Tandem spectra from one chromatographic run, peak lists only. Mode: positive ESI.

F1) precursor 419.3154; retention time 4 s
TALL | 57.071,71.086,85.102,149.024
SHORT | 122.045,138.158,257.974,303.334

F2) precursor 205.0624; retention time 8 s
TALL | 55.019,187.052,205.062
SHORT | 105.010,111.021,121.041,133.041,149.036,159.057,167.056

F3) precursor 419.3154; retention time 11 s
TALL | 57.071,71.086,85.102,149.024
SHORT | 54.945,97.898,220.769,224.765,329.364,410.882

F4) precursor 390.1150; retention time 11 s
TALL | 283.030,285.046
MEDIUM | 218.803
SHORT | 161.847,172.950,192.077,266.999,267.034,269.014,301.040

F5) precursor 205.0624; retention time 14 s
TALL | 55.019,187.052,205.062
SHORT | 105.010,111.021,121.042,133.042,149.036,159.057,167.055

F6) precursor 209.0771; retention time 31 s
TALL | 158.066,176.077,186.061
MEDIUM | 84.960,204.072
SHORT | 92.950,140.056,168.051,191.047,209.077

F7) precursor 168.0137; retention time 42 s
TALL | 130.982,144.998
MEDIUM | 84.960
SHORT | 80.946,102.971,116.966,142.982,150.091,153.998,168.013

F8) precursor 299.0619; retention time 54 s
TALL | 299.062
MEDIUM | 283.030
SHORT | 51.941,73.047,138.162,220.203,266.999,281.050

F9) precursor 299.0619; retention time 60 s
TALL | 299.062
MEDIUM | 220.207,283.028
SHORT | 73.048,107.882,216.089,281.052

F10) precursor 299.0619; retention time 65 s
TALL | 299.062
MEDIUM | 220.209,283.030
SHORT | 266.999,281.051

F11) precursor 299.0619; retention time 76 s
TALL | 299.062
MEDIUM | 219.867,283.030
SHORT | 73.048,91.916,150.127,159.179,267.000,281.052,285.029

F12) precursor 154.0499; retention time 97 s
TALL | 154.050
MEDIUM | 130.982
SHORT | 98.097,116.966,126.055,126.092,136.076,137.096,148.977,152.033

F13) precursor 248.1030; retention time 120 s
TALL | 99.056,127.050,202.098,220.109,248.102
MEDIUM | 56.050,71.061,99.092,104.050,230.090

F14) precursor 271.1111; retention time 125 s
TALL | 86.097
MEDIUM | 182.097,271.110
SHORT | 90.092,167.073

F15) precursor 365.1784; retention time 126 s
TALL | 333.152,365.175
SHORT | 54.100,148.654,178.515,224.478,258.645

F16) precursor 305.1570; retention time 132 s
TALL | 305.154
MEDIUM | 97.006,111.021,219.763
SHORT | 63.984,121.065,128.047,187.085,226.087,287.137

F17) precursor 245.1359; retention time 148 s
TALL | 245.133
MEDIUM | 227.118
SHORT | 87.948,141.928,227.081

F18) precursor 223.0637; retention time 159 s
TALL | 55.019,59.050,91.058,93.070,119.086,123.080,149.024,163.112,205.062,223.060

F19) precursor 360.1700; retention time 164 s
TALL | 74.097,177.068,287.081
SHORT | 57.070,71.948,77.962,81.070,97.005,99.080,135.020

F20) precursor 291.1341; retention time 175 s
TALL | 188.071,291.132
MEDIUM | 98.060,116.071,144.081,170.060
SHORT | 95.050,157.102,203.107,273.120

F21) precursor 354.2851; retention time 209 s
TALL | 74.097
MEDIUM | 89.060
SHORT | 161.096

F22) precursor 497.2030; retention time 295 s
TALL | 321.097,365.124,383.134
MEDIUM | 74.097,144.993,277.072,375.202,497.199
SHORT | 261.130,303.333

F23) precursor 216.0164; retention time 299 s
TALL | 166.020,216.016
MEDIUM | 165.012
SHORT | 54.003

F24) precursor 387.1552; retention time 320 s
TALL | 251.082,301.118
MEDIUM | 257.129
SHORT | 117.070,207.115,223.086,225.103,269.091,329.193,369.168

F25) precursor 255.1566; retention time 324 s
TALL | 255.158
MEDIUM | 213.054
SHORT | 95.086,157.101,169.085,185.096,209.096,209.132,213.109,213.129

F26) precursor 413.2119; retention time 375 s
TALL | 413.212
MEDIUM | 74.097,218.767
SHORT | 55.055,59.050,87.044,89.060,107.086,145.102,395.186

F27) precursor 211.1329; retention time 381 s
TALL | 123.081,153.091,211.131
MEDIUM | 71.050,95.086,111.044,125.096,151.112,155.086,165.128

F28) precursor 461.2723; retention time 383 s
TALL | 389.209,389.250,461.269
MEDIUM | 331.210
SHORT | 74.077,74.097,93.070,109.065,145.101,273.166

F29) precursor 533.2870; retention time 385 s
TALL | 74.097,460.198,461.182
MEDIUM | 199.087
SHORT | 57.071,241.061,282.123,443.171

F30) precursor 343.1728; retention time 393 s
TALL | 343.171
MEDIUM | 219.177
SHORT | 81.071,93.071,119.085,173.095,174.114,279.138,297.148,297.185

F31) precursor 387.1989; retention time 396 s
TALL | 74.097,81.070,105.070,107.086,119.085,121.065,149.096,211.112,220.182,329.193

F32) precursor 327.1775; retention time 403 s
TALL | 327.178
MEDIUM | 95.086,281.153
SHORT | 98.985,105.070,111.092,121.101,157.101,221.166,221.191

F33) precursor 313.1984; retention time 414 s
TALL | 313.201
MEDIUM | 95.086,119.085,219.921,225.127,267.138,295.169
SHORT | 105.070,121.101,219.897

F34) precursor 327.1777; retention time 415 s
TALL | 327.179
MEDIUM | 218.113,281.153,309.147
SHORT | 93.070,119.086,157.101,218.138,281.116,281.189

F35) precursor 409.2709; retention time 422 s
TALL | 74.097
MEDIUM | 207.092,235.098
SHORT | 57.071,69.071

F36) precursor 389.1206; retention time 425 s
TALL | 389.121
MEDIUM | 289.069,303.328
SHORT | 74.097,81.070,93.070,95.086,107.086,119.086,203.049

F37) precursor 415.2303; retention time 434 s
TALL | 415.231
MEDIUM | 74.097,397.222
SHORT | 95.086,105.070,109.065,133.065,161.097,185.097,275.276

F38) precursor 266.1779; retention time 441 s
TALL | 210.128,224.131
MEDIUM | 182.096,183.105,209.105,223.122
SHORT | 210.107,222.108,251.154,266.177

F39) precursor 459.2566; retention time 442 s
TALL | 459.257
MEDIUM | 401.250,441.244
SHORT | 74.097,135.117,161.842,240.007

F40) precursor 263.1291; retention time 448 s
TALL | 165.070,193.088,194.097,210.091
MEDIUM | 167.085,178.078,190.065,191.072,192.080,218.096

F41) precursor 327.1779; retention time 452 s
TALL | 327.177
MEDIUM | 98.984,219.169
SHORT | 107.086,119.086,121.101,253.158,281.153,281.188,309.187

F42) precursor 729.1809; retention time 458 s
TALL | 729.180
MEDIUM | 218.983,609.234,649.216
SHORT | 89.919,117.938,259.001,274.023

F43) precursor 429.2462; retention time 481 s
TALL | 429.246
MEDIUM | 223.849,371.241
SHORT | 74.097,83.097,97.102,107.086,346.684,407.690,411.232

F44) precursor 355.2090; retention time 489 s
TALL | 355.206
MEDIUM | 107.086
SHORT | 81.070,91.058,93.070,95.086,133.101,145.101,157.101,199.148

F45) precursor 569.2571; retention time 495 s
TALL | 569.256
MEDIUM | 59.050,131.071
SHORT | 69.071,74.097,75.927,145.133,242.139

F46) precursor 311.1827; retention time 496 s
TALL | 311.184
SHORT | 95.086,109.101,163.073,171.010,265.160,293.155,303.321

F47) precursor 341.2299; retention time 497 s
TALL | 341.230
SHORT | 69.071,95.086,109.101,121.101,267.140,295.171,323.166,323.218,334.896

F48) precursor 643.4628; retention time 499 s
TALL | 59.050
MEDIUM | 117.091
SHORT | 57.034,303.317

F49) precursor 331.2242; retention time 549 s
TALL | 331.225
MEDIUM | 219.885,313.178
SHORT | 69.070,93.070,95.086,121.046,243.140,285.184,303.336

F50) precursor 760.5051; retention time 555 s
TALL | 87.045
MEDIUM | 59.050,101.060
SHORT | 82.902,86.063,117.055,145.085,203.127

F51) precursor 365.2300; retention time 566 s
TALL | 365.228
MEDIUM | 74.097
SHORT | 57.070,59.049,81.070,93.070,124.971,149.133,303.339,307.912

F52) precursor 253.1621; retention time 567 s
TALL | 57.071,67.055,81.070,95.086,98.985,119.086,133.101,155.085,197.133,253.160

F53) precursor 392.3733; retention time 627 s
TALL | 74.097
MEDIUM | 57.071
SHORT | 65.048,87.045

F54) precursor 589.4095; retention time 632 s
TALL | 57.071,59.050,71.086,85.102,95.086,109.102,119.086,121.101,145.102,531.385

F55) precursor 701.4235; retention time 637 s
TALL | 701.423
MEDIUM | 245.063
SHORT | 59.050,74.097,114.104,254.250,262.158,303.341,352.169,562.471

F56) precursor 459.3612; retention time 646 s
TALL | 74.097
MEDIUM | 57.071
SHORT | 102.982,251.010

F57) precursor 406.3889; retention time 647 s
TALL | 74.097
MEDIUM | 57.071,219.124
SHORT | 62.094,69.887,184.848,303.337,314.255,342.997

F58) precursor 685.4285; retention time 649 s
TALL | 685.429
MEDIUM | 215.052,303.318
SHORT | 53.945,74.097,164.925,173.167,216.828,382.241,600.813

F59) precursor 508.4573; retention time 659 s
TALL | 74.097
MEDIUM | 57.070,219.175
SHORT | 155.956,249.748,303.335

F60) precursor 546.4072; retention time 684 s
TALL | 74.097
MEDIUM | 57.071,361.194
SHORT | 72.014,135.172,305.130,372.275,473.317

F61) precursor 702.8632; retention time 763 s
TALL | 90.977,158.964,226.951
SHORT | 81.917,171.154,189.914,236.905,362.925,528.511

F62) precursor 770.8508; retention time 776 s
TALL | 90.977,158.964,226.951
SHORT | 73.034,222.233,303.322,362.924,697.088

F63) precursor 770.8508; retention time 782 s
TALL | 90.977,158.964,226.951
SHORT | 226.927,362.925,453.707,625.733,659.557

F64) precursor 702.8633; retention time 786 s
TALL | 90.977,158.964,226.951
SHORT | 303.338,347.196,362.928,455.789

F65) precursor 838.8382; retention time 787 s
TALL | 90.977,158.964,226.951
MEDIUM | 362.927
SHORT | 79.061,131.042,294.937,407.124,526.273

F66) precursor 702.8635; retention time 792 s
TALL | 90.977,158.964,226.952
SHORT | 105.963,112.078,266.235,303.323,362.927

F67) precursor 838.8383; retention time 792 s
TALL | 90.977,158.964,226.951
MEDIUM | 362.926
SHORT | 164.157,171.810,294.939,430.914,440.224,542.172

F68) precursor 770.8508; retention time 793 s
TALL | 90.977,158.964,226.952
SHORT | 226.927,226.977,235.236,303.335,362.925,554.015,595.053

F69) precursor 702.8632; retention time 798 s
TALL | 90.977,158.964,226.951
SHORT | 112.844,284.749,303.344

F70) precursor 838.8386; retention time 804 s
TALL | 90.977,158.964,226.951
MEDIUM | 362.924
SHORT | 145.994,226.928,463.048,531.037,546.108,679.344

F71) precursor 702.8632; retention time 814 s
TALL | 90.977,158.964,226.951
SHORT | 216.254,294.938,303.319,303.355,362.925,502.704,583.595

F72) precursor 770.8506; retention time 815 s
TALL | 90.977,158.964,226.951
MEDIUM | 362.922
SHORT | 75.997,152.115,208.102,303.316,353.329,647.339

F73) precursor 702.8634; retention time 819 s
TALL | 90.977,158.964,226.951
SHORT | 123.161,155.978,303.318,362.925,385.435,496.825,522.984

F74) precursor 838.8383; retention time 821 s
TALL | 90.977,158.964,226.951
MEDIUM | 217.001,362.925
SHORT | 217.027,294.939,303.319,480.448,771.318

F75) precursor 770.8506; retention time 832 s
TALL | 90.977,158.964,226.952
SHORT | 94.947,117.035,124.997,160.924,303.343,362.924

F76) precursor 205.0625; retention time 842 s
TALL | 55.019,113.964,187.052,205.063
MEDIUM | 131.975
SHORT | 111.021,128.951,149.023,149.036,159.057

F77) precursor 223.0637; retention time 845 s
TALL | 91.058,205.063,223.062
MEDIUM | 55.019,73.047,187.053,207.035,209.012,220.920
SHORT | 103.919

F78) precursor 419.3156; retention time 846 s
TALL | 57.071,71.086,85.102,149.023
MEDIUM | 221.014
SHORT | 53.958,60.000,80.944,142.048,183.159

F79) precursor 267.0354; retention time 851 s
TALL | 73.047,91.058,229.001
MEDIUM | 227.023,252.984,265.019,267.035
SHORT | 247.011,249.053,251.004

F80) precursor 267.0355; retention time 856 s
TALL | 73.047,91.058,229.002
MEDIUM | 227.022,252.983,265.019,267.035
SHORT | 211.027,247.012,251.003

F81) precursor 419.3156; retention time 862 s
TALL | 57.071,71.086,85.102,149.023
SHORT | 91.129,132.929,163.201,255.220,303.356,330.259

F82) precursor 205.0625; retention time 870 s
TALL | 55.019,187.052,205.063
SHORT | 109.076,111.021,133.041,149.036,159.057,163.098,167.055

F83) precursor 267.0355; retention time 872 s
TALL | 73.047,91.058,229.002
MEDIUM | 252.984,265.020,267.034
SHORT | 227.022,247.012,249.050,251.005

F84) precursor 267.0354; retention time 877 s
TALL | 73.047,91.058
MEDIUM | 227.022,229.001,252.983,265.021,267.034
SHORT | 211.027,249.052,251.005

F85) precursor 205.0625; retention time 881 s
TALL | 55.019,187.052,205.063
SHORT | 111.021,133.041,149.036,159.057,167.056,181.985,188.118

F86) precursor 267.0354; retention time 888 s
TALL | 73.047,91.058,229.002
MEDIUM | 203.881,227.023,252.984,265.020,267.035
SHORT | 247.012,249.053

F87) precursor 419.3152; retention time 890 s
TALL | 57.070,71.086,85.102,149.023
MEDIUM | 222.222,222.245
SHORT | 106.093,299.968

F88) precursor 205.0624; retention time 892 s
TALL | 55.019,187.052,205.063
SHORT | 105.011,111.021,133.041,149.036,159.057,159.080,167.055

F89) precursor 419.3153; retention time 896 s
TALL | 57.071,71.086,85.102,149.023
MEDIUM | 222.229

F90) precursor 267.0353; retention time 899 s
TALL | 73.047,91.058,229.001
MEDIUM | 227.022,252.983,265.018,267.035
SHORT | 211.027,225.042,247.013

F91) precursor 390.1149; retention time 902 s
TALL | 283.030,285.046
MEDIUM | 301.041
SHORT | 146.152,253.863,267.035,269.014

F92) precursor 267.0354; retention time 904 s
TALL | 73.047,91.058,229.002
MEDIUM | 227.022,252.983,265.020,267.034
SHORT | 219.034,225.042,247.013

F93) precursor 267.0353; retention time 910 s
TALL | 73.047,91.058,229.002
MEDIUM | 227.022,252.983,265.019,267.034
SHORT | 225.042,247.010,251.004

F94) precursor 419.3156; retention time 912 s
TALL | 57.071,71.086,85.102,149.023
MEDIUM | 222.242
SHORT | 83.952,91.044,92.030

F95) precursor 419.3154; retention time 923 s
TALL | 57.071,71.086,85.102,149.023
SHORT | 55.928,116.876,139.032,164.865,199.985,303.328

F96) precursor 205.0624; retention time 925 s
TALL | 55.019,187.052,205.062
SHORT | 105.010,111.021,121.041,133.041,149.036,159.057,167.056

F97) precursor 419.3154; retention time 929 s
TALL | 57.071,71.086,85.102,149.024
SHORT | 50.074,140.176,151.087,151.101,313.682,400.400

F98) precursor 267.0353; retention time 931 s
TALL | 73.047,91.058,229.001
MEDIUM | 252.984,265.019,267.034
SHORT | 211.027,227.022,247.013,251.003

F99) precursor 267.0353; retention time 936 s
TALL | 73.047,91.058,229.002
MEDIUM | 252.983,265.020,267.035
SHORT | 211.028,227.023,247.012,251.004

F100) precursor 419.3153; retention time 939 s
TALL | 57.071,71.086,85.102,149.023
SHORT | 96.075,199.146

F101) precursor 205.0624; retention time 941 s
TALL | 55.019,187.052,205.062
SHORT | 105.010,111.021,133.041,149.036,159.057,167.055

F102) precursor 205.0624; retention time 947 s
TALL | 55.019,187.052,205.062
SHORT | 105.010,111.021,115.031,133.042,149.036,159.057,167.055

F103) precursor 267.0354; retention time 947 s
TALL | 73.047,91.058,229.002
MEDIUM | 227.022,252.983,265.020,267.034
SHORT | 211.027,247.011,251.004

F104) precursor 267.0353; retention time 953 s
TALL | 73.047,91.058,229.002,252.983
MEDIUM | 227.022,265.019,267.035
SHORT | 211.027,247.012,251.005

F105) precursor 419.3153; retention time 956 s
TALL | 57.071,71.086,85.102,149.024
SHORT | 209.261,343.802,409.809

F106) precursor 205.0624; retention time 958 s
TALL | 55.019,187.052,205.062
SHORT | 111.021,121.041,133.041,149.035,159.057,167.056

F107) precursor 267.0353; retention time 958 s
TALL | 73.047,91.058,229.001
MEDIUM | 252.983,265.020,267.035
SHORT | 211.028,227.023,247.012,251.006

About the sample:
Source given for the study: environmental samples
Acquired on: Q Exactive HF
Preparation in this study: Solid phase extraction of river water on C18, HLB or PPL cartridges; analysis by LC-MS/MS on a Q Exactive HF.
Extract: HLB solid phase extraction
Material: river water dissolved organic matter
Data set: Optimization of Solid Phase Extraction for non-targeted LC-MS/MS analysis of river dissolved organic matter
